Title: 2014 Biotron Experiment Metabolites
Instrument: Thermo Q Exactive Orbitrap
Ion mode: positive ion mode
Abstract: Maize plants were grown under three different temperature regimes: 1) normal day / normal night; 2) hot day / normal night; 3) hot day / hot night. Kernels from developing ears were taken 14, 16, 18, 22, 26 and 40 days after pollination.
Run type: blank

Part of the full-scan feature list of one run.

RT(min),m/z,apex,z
10.99,160.070,6.2e4,-
10.99,91.025,4.9e4,-
11.00,123.117,4.5e4,-
11.00,123.056,4.2e4,-
11.00,89.507,5.1e5,-
11.00,125.046,4.5e4,-
11.01,180.584,6.2e4,-
11.02,187.127,1.4e5,-
11.03,114.017,8.5e4,-
11.03,307.224,4.6e4,-
11.04,99.014,5.8e4,-
11.06,89.507,5.0e5,-
11.06,125.096,1.3e5,-
11.06,94.546,1.8e5,-
11.06,90.507,8.9e4,-
11.07,112.520,5.5e4,-
11.07,83.042,5.5e4,-
11.07,91.028,1.7e5,-
11.07,195.138,4.1e4,-
11.08,163.112,2.5e5,1
11.08,226.128,1.7e5,2
11.08,295.227,1.3e5,-
11.08,352.246,4.4e4,-
11.08,123.055,4.0e4,-
11.09,83.041,1.0e5,-
11.09,73.532,8.3e4,-
11.09,99.014,5.5e4,-
11.09,89.504,4.5e4,-
11.10,112.040,5.3e4,-
11.11,83.041,7.6e4,-
11.11,83.518,6.8e4,-
11.12,305.209,3.5e5,1
11.12,248.162,1.9e5,1
11.12,226.180,1.2e5,1
11.12,83.041,7.1e4,-
11.12,247.206,5.7e4,-
11.13,110.522,5.3e5,-
11.13,102.008,1.1e5,-
11.13,123.056,5.0e4,-
11.13,89.507,4.5e5,-
11.13,102.062,1.3e5,-
11.13,70.013,1.1e5,-
11.13,122.583,5.3e4,-
11.15,132.035,6.3e4,-
11.16,125.046,4.4e4,-
11.16,122.513,4.2e4,-
11.17,239.128,8.1e4,-
11.17,261.110,4.3e5,1
11.17,111.067,9.4e4,-
11.18,89.507,4.3e5,-
11.18,308.220,4.3e4,-
11.18,307.188,4.0e4,-
11.19,327.141,1.2e5,-
11.19,226.629,5.8e4,-
11.19,205.615,4.8e4,-
11.19,353.231,2.2e5,1
11.19,348.274,4.8e4,-
11.20,331.248,4.7e5,1
11.20,405.285,7.0e4,-
11.20,427.267,2.1e5,1
11.20,313.237,8.6e4,-
11.20,211.133,6.6e4,-
11.20,122.563,5.1e4,-
11.21,110.522,5.2e5,-
11.21,94.546,1.5e5,-
11.22,112.520,6.1e4,-
11.22,89.507,4.9e5,-
11.22,167.096,1.2e5,2
11.22,213.185,1.1e5,-
11.22,235.167,8.3e4,-
11.22,243.159,6.7e4,-
11.22,122.533,5.1e4,-
11.22,265.141,4.1e4,-
11.23,314.269,4.8e4,-
11.23,187.610,3.9e4,-
11.24,177.164,4.2e5,1
11.24,192.139,1.4e5,-
11.24,182.094,7.5e4,-
11.24,199.170,6.1e4,-
11.24,158.091,4.6e4,-
11.24,82.023,1.8e5,-
11.24,132.036,6.7e4,-
11.24,123.055,4.3e4,-
11.25,89.507,4.7e5,-
11.25,122.583,5.1e4,-
11.25,99.014,5.0e4,-
11.26,334.235,1.9e5,1
11.26,294.243,6.2e4,-
11.26,285.206,5.5e4,-
11.26,112.520,4.8e4,-
11.26,111.067,8.1e4,-
11.26,311.222,6.8e4,-
11.27,225.120,5.7e4,-
11.27,123.054,4.6e4,-
11.27,329.232,4.2e4,-
11.28,83.518,7.0e4,-
11.28,157.123,6.4e4,-
11.28,111.067,9.4e4,-
11.29,83.042,9.1e4,-
11.29,385.183,5.3e4,-
11.29,351.215,4.6e4,-
11.30,89.507,4.2e5,-
11.30,193.159,4.2e4,-
11.31,211.170,4.8e4,-
11.31,99.014,4.1e4,-
11.31,413.078,6.7e4,-
11.32,82.023,1.3e5,-
11.33,122.512,4.3e4,-
11.36,122.533,4.9e4,-
11.37,83.069,1.3e5,-
11.37,83.053,1.2e5,-
11.37,122.562,4.6e4,-
11.37,94.547,1.5e5,-
11.37,82.023,1.4e5,-
11.38,110.522,4.7e5,-
11.38,83.081,1.0e5,-
11.38,203.180,5.4e4,-
11.39,181.592,4.1e4,-
11.40,83.045,5.0e4,-
11.40,99.014,4.3e4,-
11.41,89.507,4.6e5,-
11.41,102.008,1.1e5,-
11.41,197.154,5.6e4,-
11.41,321.204,8.1e4,-
11.41,184.123,5.4e4,-
11.42,83.081,1.1e5,-
11.42,111.056,1.1e5,-
11.42,111.067,1.0e5,-
11.42,83.042,7.4e4,-
11.42,126.078,6.8e4,-
11.42,122.583,4.5e4,-
11.42,90.009,4.2e4,-
11.42,196.178,5.1e4,-
11.42,122.544,4.9e4,-
11.42,201.113,4.5e4,-
11.43,215.164,1.0e5,-
11.43,132.035,5.0e4,-
11.44,83.041,1.1e5,-
11.44,83.053,9.5e4,-
11.44,122.512,4.4e4,-
11.44,352.246,7.2e4,-
11.44,170.118,4.2e4,-
11.45,94.547,1.3e5,-
11.46,110.522,4.8e5,-
11.46,132.036,7.0e4,-
11.47,167.143,5.0e4,-
11.47,112.520,4.5e4,-
11.48,82.023,1.5e5,-
11.48,350.230,5.7e4,-
11.48,111.067,9.8e4,-
11.49,251.181,1.7e5,-
11.49,308.220,5.1e4,-
11.49,174.602,4.0e4,-
11.50,268.189,6.1e4,-
11.50,158.154,3.0e5,1
11.51,102.061,9.8e4,-
11.51,99.014,4.6e4,-
11.51,89.507,4.2e5,-
11.51,273.254,4.2e4,-
11.52,82.023,1.3e5,-
11.52,186.186,4.4e5,1
11.52,247.178,1.9e5,1
11.52,102.023,9.5e4,-
11.52,149.024,5.0e4,-
11.53,99.015,4.7e4,-
11.53,111.067,9.5e4,-
11.54,229.199,1.8e5,-
11.54,223.097,5.5e4,-
11.55,225.196,1.9e5,1
11.55,266.152,6.7e4,-
11.55,110.522,4.8e5,-
11.55,112.520,4.7e4,-
11.56,269.212,1.2e5,1
11.56,83.042,9.1e4,-
11.56,286.250,4.2e4,-
11.57,110.523,4.8e5,-
11.59,83.041,1.1e5,-
11.59,336.251,7.4e4,-
11.59,94.546,1.3e5,-
11.60,112.520,4.9e4,-
11.60,89.507,4.2e5,-
11.60,122.544,6.8e4,-
11.60,376.203,5.6e4,-
11.61,301.076,1.6e5,1
11.61,111.056,1.0e5,-
11.61,132.036,5.7e4,-
11.61,337.147,5.5e4,-
11.61,342.102,5.5e4,-
11.62,83.081,1.2e5,-
11.62,102.062,1.1e5,-
11.62,111.067,1.0e5,-
11.62,347.220,4.9e4,-
11.62,122.584,4.5e4,-
11.62,102.013,4.0e4,-
11.63,111.541,3.9e5,-
11.63,177.164,9.9e4,-
11.63,169.123,4.6e4,-
11.64,183.092,4.7e4,-
11.64,245.175,5.6e4,-
11.64,80.949,4.9e4,-
11.65,167.079,4.4e4,-
11.65,213.149,5.6e4,-
11.66,343.297,1.8e5,1
11.66,195.138,6.1e4,-
11.66,90.508,8.4e4,-
11.66,365.278,8.4e4,-
11.67,151.076,4.4e4,-
11.69,338.267,1.9e5,1
11.70,316.285,1.2e5,1
11.70,112.520,4.6e4,-
11.70,110.522,4.5e5,-
11.70,169.159,4.7e4,-
11.71,122.584,4.3e4,-
11.72,311.252,4.0e4,-
11.72,102.062,1.0e5,-
11.72,272.223,5.2e4,-
11.73,262.178,2.7e5,1
11.73,240.196,2.0e5,1
11.73,132.036,7.1e4,-
11.73,109.102,2.1e5,1
11.73,94.546,1.3e5,-
11.74,127.112,3.8e5,1
11.76,137.133,5.7e4,-
11.77,205.615,1.3e5,-
11.77,255.160,5.5e4,-
11.77,125.046,4.3e4,-
11.78,110.523,4.1e5,-
11.78,353.231,2.8e5,1
11.78,94.546,1.2e5,-
11.78,295.227,1.1e5,1
11.78,111.537,7.0e4,-
11.79,89.507,4.1e5,-
11.79,331.249,5.2e5,1
11.79,102.062,9.7e4,-
11.79,479.298,5.0e4,-
11.80,82.023,1.2e5,-
11.80,313.238,1.1e5,-
11.81,226.128,6.6e4,-
11.81,225.149,4.0e4,-
11.81,478.294,1.7e5,-
11.82,83.041,1.2e5,-
11.82,94.546,1.0e5,-
11.82,267.196,5.2e4,-
11.82,110.522,4.0e5,-
11.83,321.204,9.8e4,-
11.83,102.023,8.5e4,-
11.83,307.189,8.2e4,-
11.84,111.538,6.6e4,-
11.85,94.546,1.2e5,-
11.85,89.505,4.5e4,-
11.86,83.081,1.2e5,-
11.86,102.062,9.4e4,-
11.86,112.520,4.5e4,-
11.87,110.522,4.1e5,-
11.88,102.007,8.3e4,-
11.88,112.040,4.6e4,-
11.89,90.507,8.8e4,-
11.90,213.149,5.4e4,-
11.90,101.098,3.9e4,-
11.92,83.081,1.3e5,-
11.92,102.046,6.3e4,-
11.94,83.053,1.1e5,-
11.94,83.042,8.6e4,-
11.94,304.176,5.3e4,-
11.94,83.077,4.1e4,-
11.94,309.131,1.3e5,-
11.95,90.507,7.3e4,-
11.95,98.014,4.4e4,-
11.96,132.036,4.9e4,-
11.98,83.041,1.3e5,-
11.98,82.023,1.1e5,-
11.98,102.007,8.3e4,-
11.99,350.231,1.6e5,1
12.00,83.042,1.0e5,-
12.00,112.520,4.0e4,-
12.00,89.507,3.5e5,-
12.00,305.209,1.3e5,-
12.01,274.275,1.9e5,1
12.01,269.211,1.1e5,1
12.01,83.053,9.9e4,-
12.01,188.062,7.1e4,-
12.02,301.285,4.3e4,-
12.02,214.090,6.5e4,-
12.03,83.081,1.2e5,-
12.03,83.077,4.3e4,-
12.04,265.105,1.6e5,-
12.04,171.102,7.9e4,-
12.05,153.091,6.3e4,-
12.06,230.248,1.2e5,-
12.06,132.036,6.5e4,-
12.06,123.551,5.9e4,-
12.06,122.583,4.7e4,-
12.07,94.546,1.0e5,-
12.07,126.078,8.6e4,-
12.08,110.522,3.6e5,-
12.08,90.507,7.9e4,-
12.09,89.507,3.6e5,-
12.10,218.646,7.3e4,-
12.11,298.274,1.4e5,1
12.11,83.041,1.2e5,-
12.11,280.264,4.5e4,-
12.11,316.285,4.8e5,1
12.11,354.241,4.0e4,-
12.12,111.067,1.4e5,-
12.14,112.520,5.8e4,-
12.15,123.551,4.5e4,-
12.15,111.541,3.1e5,-
12.16,83.041,9.0e4,-
12.16,367.332,4.5e4,-
12.17,90.507,8.1e4,-
12.17,409.162,1.1e5,1
12.17,425.137,4.4e4,-
12.19,102.062,8.0e4,-
12.19,294.243,5.5e4,-
12.20,520.341,4.4e5,1
12.20,172.170,1.3e5,-
12.20,308.220,4.5e4,-
12.20,362.266,4.0e4,-
12.20,279.648,1.2e5,-
12.20,335.239,4.0e4,-
12.21,335.220,7.2e4,-
12.21,295.227,1.8e5,-
12.21,138.066,1.0e5,-
12.21,262.144,8.4e4,-
12.21,319.188,4.5e4,-
12.22,331.249,4.3e4,-
12.23,226.952,2.3e5,-
12.23,277.180,2.0e5,1
12.23,542.323,6.6e4,-
12.23,312.254,5.4e4,-
12.23,296.230,4.0e4,-
12.24,110.522,3.4e5,-
12.24,132.036,6.5e4,-
12.24,328.212,4.6e4,-
12.25,298.274,6.9e4,-
12.25,123.551,5.2e4,-
12.25,227.164,4.5e4,-
12.26,89.507,3.2e5,-
12.26,338.267,5.1e5,1
12.26,316.285,3.4e5,1
12.26,269.211,1.4e5,1
12.26,233.152,4.1e4,-
12.27,110.522,3.3e5,-
12.27,211.170,4.8e4,-
12.28,83.081,1.3e5,-
12.28,309.205,4.0e4,-
12.28,241.179,3.9e4,-
12.29,333.168,9.1e4,-
12.29,216.097,7.7e4,-
12.29,254.212,1.2e5,-
12.30,276.193,1.7e5,1
12.30,209.154,7.9e4,-
12.31,110.522,3.5e5,-
12.32,94.547,7.3e4,-
12.32,111.538,4.1e4,-
12.32,82.023,9.1e4,-
12.33,337.236,1.8e5,1
12.33,332.280,4.1e4,-
12.33,309.170,4.1e4,-
12.34,89.507,3.0e5,-
12.34,272.259,4.3e4,-
12.35,111.538,4.9e4,-
12.35,423.235,4.2e4,-
12.35,227.201,4.2e4,-
12.36,314.269,5.8e4,-
12.37,285.204,7.5e4,-
12.37,102.007,7.1e4,-
12.37,336.251,2.0e5,1
12.37,244.264,6.4e4,-
12.37,280.248,4.7e4,-
12.37,101.045,4.1e4,-
12.39,82.023,8.3e4,-
12.39,102.062,6.5e4,-
12.39,279.232,4.0e4,-
12.40,315.253,4.0e4,-
12.41,111.538,5.7e4,-
12.41,218.130,4.1e4,-
12.41,83.053,1.1e5,-
12.42,313.237,5.0e4,-
12.43,83.041,1.3e5,-
12.43,101.045,4.2e4,-
12.44,82.023,7.6e4,-
12.44,122.544,4.3e4,-
12.44,139.076,3.9e4,-
12.45,294.939,4.2e4,-
12.45,101.083,4.0e4,-
12.45,83.073,4.0e4,-
12.45,413.289,3.9e4,-
12.46,113.036,6.7e4,-
12.47,376.202,4.4e4,-
12.48,89.507,2.9e5,-
12.48,183.175,5.4e4,-
12.48,329.006,5.0e4,-
12.49,206.097,1.8e5,-
12.49,171.138,1.2e5,-
12.49,200.238,5.9e4,-
12.49,478.293,1.4e5,-
12.49,327.008,5.5e4,-
12.50,130.131,6.2e4,-
12.50,113.036,6.1e4,-
